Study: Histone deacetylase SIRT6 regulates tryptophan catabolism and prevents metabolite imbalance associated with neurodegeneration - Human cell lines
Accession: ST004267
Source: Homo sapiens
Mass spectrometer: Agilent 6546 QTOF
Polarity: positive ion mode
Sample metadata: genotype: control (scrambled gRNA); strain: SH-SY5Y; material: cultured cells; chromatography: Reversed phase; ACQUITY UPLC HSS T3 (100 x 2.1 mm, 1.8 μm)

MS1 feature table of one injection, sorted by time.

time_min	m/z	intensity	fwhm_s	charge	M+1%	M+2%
5.74	129.054	4.2e4	8	-	-	-
5.74	102.091	2.8e4	8	-	-	-
5.74	147.065	1.9e4	8	-	-	-
5.74	231.120	1.4e4	8	-	-	-
5.78	276.180	3.5e4	8	1	17	-
5.78	348.176	1.6e4	20	-	-	-
5.80	143.106	5.5e4	9	1	10	-
5.80	321.987	5.3e4	155	-	-	-
5.80	202.086	2.6e4	6	1	13	-
5.80	618.319	2.0e4	9	1	41	-
5.82	130.159	6.3e4	9	1	8	-
5.84	304.149	3.2e4	11	-	-	-
5.86	253.118	4.9e4	8	1	16	-
5.88	136.061	5.6e4	155	1	8	-
5.88	415.175	5.6e4	8	1	17	-
5.88	280.960	4.5e4	154	-	-	-
5.88	320.078	2.7e4	8	-	-	-
5.90	292.078	1.7e4	8	-	-	-
5.92	229.118	8.6e4	8	1	14	22
5.92	251.100	4.4e4	8	-	-	-
5.92	270.097	2.0e4	8	-	-	-
5.97	322.488	1.3e4	153	-	-	-
5.99	402.707	1.9e4	8	2	34	-
5.99	332.181	1.5e4	8	-	-	-
5.99	439.130	1.5e4	8	-	-	-
5.99	335.167	1.4e4	6	-	-	-
6.01	200.035	4.6e4	9	1	8	-
6.01	288.123	1.5e4	9	-	-	-
6.01	160.042	1.3e4	11	-	-	-
6.03	178.053	6.2e4	9	1	7	6
6.03	483.207	4.2e4	8	1	24	-
6.03	376.170	1.6e4	9	-	-	-
6.03	224.091	1.4e4	6	-	-	-
6.05	283.126	5.8e4	8	1	18	-
6.05	226.053	1.9e4	6	-	-	-
6.05	211.057	1.7e4	8	-	-	-
6.07	401.250	5.2e4	6	1	23	-
6.07	280.129	2.7e4	6	-	-	-
6.07	494.667	1.9e4	9	2	56	-
6.09	274.157	9.5e4	6	2	24	-
